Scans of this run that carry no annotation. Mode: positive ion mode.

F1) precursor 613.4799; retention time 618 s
MAJOR [> 30 %]: [357.2314]
MODERATE [5–30 %]: [339.2199, 343.2156, 358.2357, 610.3442, 611.4685, 613.4743]

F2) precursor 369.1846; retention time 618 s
MAJOR [> 30 %]: [123.0155, 179.0446, 183.0425, 237.0931, 309.1564, 367.1647, 367.1978]
MODERATE [5–30 %]: [121.0345, 124.9960, 139.0079, 165.0307, 177.0653, 181.0626, 198.0534, 202.0269, 221.0920, 223.0798, 239.0780, 255.1109, 279.1423, 293.1220, 295.1390, 311.1416, 313.1253, 367.2569]

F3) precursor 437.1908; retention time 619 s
MAJOR [> 30 %]: [437.1882]
MODERATE [5–30 %]: [169.0231, 177.0676, 195.0792, 209.0590, 267.1073, 435.1878, 435.2325]
MINOR [≤ 5 %]: [121.0367, 123.0559, 124.0234, 124.9934, 144.9638, 183.0420, 203.0100, 205.0659, 207.0776, 219.0790, 221.0963, 222.0991, 223.0853, 237.0934, 249.0967, 249.1290, 265.0963, 279.1471, 291.1470, 303.1115, 305.2030, 317.1340, 351.1736, 351.2105, 380.1440, 381.1961, 393.2203, 435.1520]

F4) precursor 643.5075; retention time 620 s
MAJOR [> 30 %]: [177.0662, 193.0995, 337.2263]
MODERATE [5–30 %]: [178.0703, 194.1018, 338.2268, 353.2574, 385.2281, 386.2287, 387.2430, 497.3795, 498.3772, 641.4734]
MINOR [≤ 5 %]: [181.0618, 197.0589, 583.4661]

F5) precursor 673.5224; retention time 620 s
MAJOR [> 30 %]: [177.0669, 193.0995, 337.2243, 671.4815]
MODERATE [5–30 %]: [178.0696, 265.1630, 338.2278, 409.2870, 425.3158, 497.3785, 613.5527, 614.5547, 629.3661, 670.5778, 671.4044, 671.5547]
MINOR [≤ 5 %]: [137.0301, 353.2598, 355.1685, 367.1563, 437.1872, 571.5020, 670.3462, 671.3666]

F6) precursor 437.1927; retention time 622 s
MAJOR [> 30 %]: [437.1890]
MODERATE [5–30 %]: [179.0453, 179.0833, 193.0632, 249.0957, 267.1070, 303.1100, 377.1817, 435.1959, 435.2656]
MINOR [≤ 5 %]: [123.0145, 137.0335, 139.0460, 177.0685, 181.0638, 195.0440, 195.0778, 203.0896, 205.0739, 209.0589, 219.0811, 223.0737, 235.1172, 237.0910, 242.0610, 247.1143, 248.1571, 251.0780, 267.0756, 277.1231, 279.1432, 321.1392, 325.1544, 381.1406, 381.1747, 434.2949]

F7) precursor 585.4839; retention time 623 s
MAJOR [> 30 %]: [329.2338, 583.4685, 585.4842]
MODERATE [5–30 %]: [326.2042, 327.2183, 328.2228, 330.2382, 582.4488, 583.3125]

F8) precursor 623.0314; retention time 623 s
MAJOR [> 30 %]: [540.0043, 623.0308]
MODERATE [5–30 %]: [351.9491, 366.2330, 367.2354, 393.9656, 413.9718, 415.9660, 455.9814, 475.9915, 477.9879, 478.9813, 541.0067, 558.0121, 621.4211]
MINOR [≤ 5 %]: [204.9533, 287.9352, 290.9117, 329.9557, 331.9423, 341.1998, 391.9637, 395.9584, 559.0187, 621.3623]

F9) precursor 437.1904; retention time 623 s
MAJOR [> 30 %]: [437.1879]
MODERATE [5–30 %]: [123.0148, 177.0666, 179.0795, 184.8662, 193.0653, 204.0443, 205.0604, 209.0611, 223.0769, 235.1185, 267.1031, 295.1075, 435.1951, 435.2665]
MINOR [≤ 5 %]: [123.0519, 137.0274, 153.0656, 163.0498, 179.0453, 181.0610, 197.0584, 207.0780, 251.1127, 253.1198, 263.1079, 275.1105, 295.1378, 309.1250, 325.1559, 333.1332, 335.1660, 349.1553, 363.2443, 379.1701, 434.2542]

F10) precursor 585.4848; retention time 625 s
MAJOR [> 30 %]: [583.4688, 585.4835]
MODERATE [5–30 %]: [123.0142, 137.0305, 181.0605, 193.0604, 195.0739, 197.0589, 209.0573, 267.1069, 271.1031, 282.2651, 295.1325, 297.2306, 325.2057, 326.2081, 327.2260, 329.2353, 582.4546, 583.2687, 583.2957, 583.3419]
MINOR [≤ 5 %]: [82.9111, 132.9605, 177.0662, 179.0834, 251.0762, 253.1255, 293.1304, 297.1282, 325.1454, 333.2643, 341.1458, 345.1513, 357.1183, 415.1848]

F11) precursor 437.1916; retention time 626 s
MAJOR [> 30 %]: [437.1892]
MODERATE [5–30 %]: [123.0123, 137.0308, 177.0663, 193.0676, 209.0594, 223.0745, 237.0916, 263.1109, 265.0916, 349.1848, 435.1679, 435.2351, 435.2726]
MINOR [≤ 5 %]: [179.0450, 184.8686, 191.0866, 195.0804, 233.0999, 249.0876, 251.0962, 267.1016, 293.1233, 294.1279, 295.1035, 303.1109, 306.1240, 325.1583, 333.1855, 349.1646, 350.1603, 371.1522, 379.1635, 419.1939, 434.2814, 434.3340]

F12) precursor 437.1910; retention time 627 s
MAJOR [> 30 %]: [437.1888]
MODERATE [5–30 %]: [179.0479, 193.0664, 209.0612, 223.0772, 267.1056, 303.1105, 435.1916, 435.2583]
MINOR [≤ 5 %]: [121.0370, 137.0300, 137.0690, 165.1018, 177.0686, 181.0634, 183.0400, 191.0828, 194.0640, 195.0854, 204.0403, 205.0289, 235.1162, 237.0959, 249.0945, 251.0744, 253.1298, 265.0913, 265.1282, 293.1244, 295.1056, 319.1492, 349.1919, 375.2065, 379.1229, 379.1997, 434.2161]

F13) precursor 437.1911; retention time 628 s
MAJOR [> 30 %]: [437.1884]
MODERATE [5–30 %]: [191.0472, 193.0638, 209.0579, 237.0925, 251.1069, 291.1067, 379.1761, 435.1948, 435.2285]
MINOR [≤ 5 %]: [163.0505, 177.0359, 181.0663, 195.0778, 223.0755, 249.0951, 251.0720, 265.0886, 267.1041, 277.1259, 279.1027, 291.1880, 303.1045, 309.1252, 311.1303, 321.1483, 321.2036, 325.1507, 333.1537, 337.1531, 349.1792, 351.1987, 377.2089, 381.1816, 434.3238, 435.3161]

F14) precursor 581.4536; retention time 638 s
MAJOR [> 30 %]: [325.2034, 581.4531]
MODERATE [5–30 %]: [326.2072]

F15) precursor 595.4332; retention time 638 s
MAJOR [> 30 %]: [317.1992, 339.1819, 595.4310]
MODERATE [5–30 %]: [95.0523, 109.0363, 123.0526, 127.0478, 133.0745, 135.0553, 145.0798, 147.0912, 149.0715, 161.0708, 175.0905, 177.0687, 179.0479, 189.1071, 193.0634, 195.0787, 195.1183, 197.0641, 209.0589, 215.1254, 217.0983, 226.9335, 237.0937, 241.1447, 255.1054, 271.1939, 277.1295, 281.1771, 299.1872, 300.1897, 318.2056, 340.1834, 593.2970]

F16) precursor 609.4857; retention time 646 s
MAJOR [> 30 %]: [325.2036, 609.4852]
MODERATE [5–30 %]: [307.1923, 326.2068]
MINOR [≤ 5 %]: [607.3235]

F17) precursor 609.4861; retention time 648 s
MAJOR [> 30 %]: [325.2041, 609.4839]
MODERATE [5–30 %]: [123.0144, 165.0246, 181.0643, 195.0824, 209.0605, 211.0731, 237.0931, 251.0735, 282.2668, 283.2494, 293.1214, 299.1882, 307.1421, 307.1881, 323.1336, 326.2070, 339.1784, 363.1682, 381.1752, 606.5184, 606.6843, 607.3220, 607.4018, 607.4962]
MINOR [≤ 5 %]: [90.9418, 141.0617, 175.0940, 184.8725, 253.0901, 279.1037, 281.1216, 308.1951, 339.1001, 365.1405]

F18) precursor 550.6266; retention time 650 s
MAJOR [> 30 %]: [550.6263]
MINOR [≤ 5 %]: [123.0148, 163.0491, 177.0656, 181.0625, 182.0664, 184.8684, 197.0582, 205.0586, 209.0614, 221.0594, 223.0797, 237.0916, 251.0737, 263.1534, 265.0891, 265.1256, 277.1305, 279.1065, 281.0886, 291.1484, 295.1360, 296.3185, 298.3363, 307.1336, 309.1205, 315.1805, 321.1227, 329.1410, 361.1411, 491.2827, 511.3929, 547.2897, 547.3517, 548.4189, 548.6033]

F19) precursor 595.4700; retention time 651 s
MAJOR [> 30 %]: [339.2204, 595.4717]
MODERATE [5–30 %]: [133.0753, 159.0925, 307.1926, 309.2055, 340.2242, 341.2336]
MINOR [≤ 5 %]: [171.0926, 226.9338, 308.1977, 593.2875]

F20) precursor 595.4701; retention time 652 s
MAJOR [> 30 %]: [339.2203, 595.4714]
MODERATE [5–30 %]: [133.0742, 307.1913, 309.2091, 340.2228]
MINOR [≤ 5 %]: [123.0142, 147.0930, 159.0927, 211.1309, 308.1945]

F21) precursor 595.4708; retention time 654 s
MAJOR [> 30 %]: [339.2202, 340.2236, 595.4770]
MODERATE [5–30 %]: [133.0752, 307.1918, 308.1927, 309.2058]
MINOR [≤ 5 %]: [147.0914, 159.0934]

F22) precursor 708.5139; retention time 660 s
MAJOR [> 30 %]: [495.2638, 551.3268, 552.3317, 607.3910, 608.3956, 663.4556, 664.4576]
MODERATE [5–30 %]: [439.1989, 496.2669, 497.2666, 553.3342, 609.3944, 665.4604]

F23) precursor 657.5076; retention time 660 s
MAJOR [> 30 %]: [657.5070]
MINOR [≤ 5 %]: [137.0316, 158.9408, 180.0889, 181.0605, 191.0473, 193.0632, 221.0964, 223.0744, 226.9363, 235.1115, 237.0953, 249.0918, 251.0837, 253.1248, 273.0950, 279.1081, 307.1431, 307.1739, 311.1322, 315.1822, 319.1719, 321.2273, 323.1373, 329.1578, 337.1436, 353.1869, 397.1414, 483.2540, 520.2623, 531.3632, 654.5397, 655.2817, 655.3441, 655.4175, 655.5520]

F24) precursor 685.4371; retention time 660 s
MAJOR [> 30 %]: [685.4368]

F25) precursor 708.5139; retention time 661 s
MAJOR [> 30 %]: [495.2628, 551.3272, 552.3317, 607.3906, 608.3940, 663.4543, 664.4572]
MODERATE [5–30 %]: [439.1974, 496.2663, 497.2693, 553.3339, 609.3952, 665.4601]
MINOR [≤ 5 %]: [440.2018]

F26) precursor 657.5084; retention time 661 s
MAJOR [> 30 %]: [657.5070]
MINOR [≤ 5 %]: [122.0013, 132.9654, 158.9405, 179.0804, 181.0613, 193.0616, 197.0570, 204.0411, 207.0804, 223.0746, 235.0757, 235.1089, 279.1006, 279.1383, 280.1114, 293.1473, 295.1467, 299.1390, 325.1388, 337.1323, 341.1667, 343.2162, 353.1460, 363.1723, 371.1693, 409.2363, 573.2820, 599.5458, 601.3796, 654.5378, 655.2399, 655.3553, 655.4155, 655.5249, 655.5626]

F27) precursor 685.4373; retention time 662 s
MAJOR [> 30 %]: [685.4373]

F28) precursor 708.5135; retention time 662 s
MAJOR [> 30 %]: [495.2630, 551.3269, 552.3306, 607.3907, 608.3943, 663.4543, 664.4572]
MODERATE [5–30 %]: [439.1984, 496.2651, 553.3345, 609.3979, 665.4600]
MINOR [≤ 5 %]: [440.2016, 497.2675]

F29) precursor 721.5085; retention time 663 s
MAJOR [> 30 %]: [685.4370]
MODERATE [5–30 %]: [495.2623, 551.3270, 552.3303, 607.3911, 608.3950, 663.4545, 686.4396]

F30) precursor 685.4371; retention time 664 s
MAJOR [> 30 %]: [685.4371]

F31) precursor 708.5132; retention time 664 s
MAJOR [> 30 %]: [495.2629, 496.2667, 551.3265, 552.3303, 607.3909, 608.3942, 663.4547, 664.4591]
MODERATE [5–30 %]: [439.1982, 553.3375, 609.3944, 665.4611]
MINOR [≤ 5 %]: [497.2687]

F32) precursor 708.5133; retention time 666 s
MAJOR [> 30 %]: [495.2610, 551.3267, 552.3285, 607.3907, 608.3938, 663.4541, 664.4591]
MODERATE [5–30 %]: [439.2004, 496.2689, 497.2692, 553.3314, 609.4031, 665.4597]
MINOR [≤ 5 %]: [158.9402, 440.2033]

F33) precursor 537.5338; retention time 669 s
MAJOR [> 30 %]: [282.2665]
MODERATE [5–30 %]: [281.2828, 283.2694, 299.2944]
MINOR [≤ 5 %]: [300.2951]

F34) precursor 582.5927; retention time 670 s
MAJOR [> 30 %]: [282.2662, 299.2930]
MODERATE [5–30 %]: [281.2828, 283.2686, 300.2960, 537.5344, 538.5347, 580.6371]

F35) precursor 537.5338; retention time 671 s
MAJOR [> 30 %]: [282.2664]
MODERATE [5–30 %]: [281.2826, 283.2705, 299.2941]

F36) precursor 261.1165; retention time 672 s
MAJOR [> 30 %]: [261.1157]
MODERATE [5–30 %]: [90.9406, 128.9578, 259.0966]

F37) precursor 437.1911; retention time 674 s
MAJOR [> 30 %]: [437.1879]
MODERATE [5–30 %]: [434.2892, 435.1849, 435.2432]
MINOR [≤ 5 %]: [82.9092, 90.9426, 121.0346, 132.9597, 163.0508, 177.0689, 179.0788, 181.0620, 193.0629, 205.0667, 209.0583, 235.1090, 236.1154, 237.0925, 247.1197, 249.0937, 251.1060, 265.0924, 267.1132, 277.1310, 291.1070, 303.1037, 307.1395, 309.1165, 315.1761, 323.1379, 331.1350, 339.1392, 351.1703, 371.1573, 377.1834, 419.1936]

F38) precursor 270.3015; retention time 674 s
MAJOR [> 30 %]: [186.2005, 270.3018]
MODERATE [5–30 %]: [226.2325]
MINOR [≤ 5 %]: [114.0987, 137.0311, 142.1339, 184.1849, 187.2076, 202.0242, 204.0444, 227.2386]

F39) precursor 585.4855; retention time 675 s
MAJOR [> 30 %]: [585.4846]
MODERATE [5–30 %]: [281.2823, 282.2693, 329.2341]
MINOR [≤ 5 %]: [123.0100, 137.0291, 160.9985, 179.0761, 181.0643, 183.0412, 197.0561, 209.0561, 226.9324, 231.0451, 237.0882, 255.1042, 267.1078, 279.1013, 281.1234, 283.2704, 293.1232, 295.1405, 299.2928, 315.1826, 321.1606, 330.2387, 353.1779, 395.1858, 451.2207, 537.5325, 538.5353, 582.3719, 582.6218, 583.2689, 583.3465, 583.4643]

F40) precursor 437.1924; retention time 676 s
MAJOR [> 30 %]: [437.1901]
MODERATE [5–30 %]: [123.0152, 162.9743, 179.0479, 181.0627, 193.0629, 195.0840, 223.0761, 251.1117, 267.1065, 291.1450, 307.1358, 369.1862, 435.1960]
MINOR [≤ 5 %]: [149.0341, 179.0876, 184.8663, 191.0461, 197.0584, 204.0399, 205.0667, 209.0559, 234.0653, 253.0860, 295.0994, 295.1352, 299.1081, 307.1011, 309.1176, 335.1746, 349.1680, 363.1428, 377.1874, 379.2018, 393.1716, 435.2980]

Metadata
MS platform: maXis
Extract: dichloromethane-methanol (1:1)
Run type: standard
Material: cembrane diterpene reference compounds
Method: C18 reverse phase, ESI positive, maXis
Data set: Sarcophyton coral samples from Palau
Tags: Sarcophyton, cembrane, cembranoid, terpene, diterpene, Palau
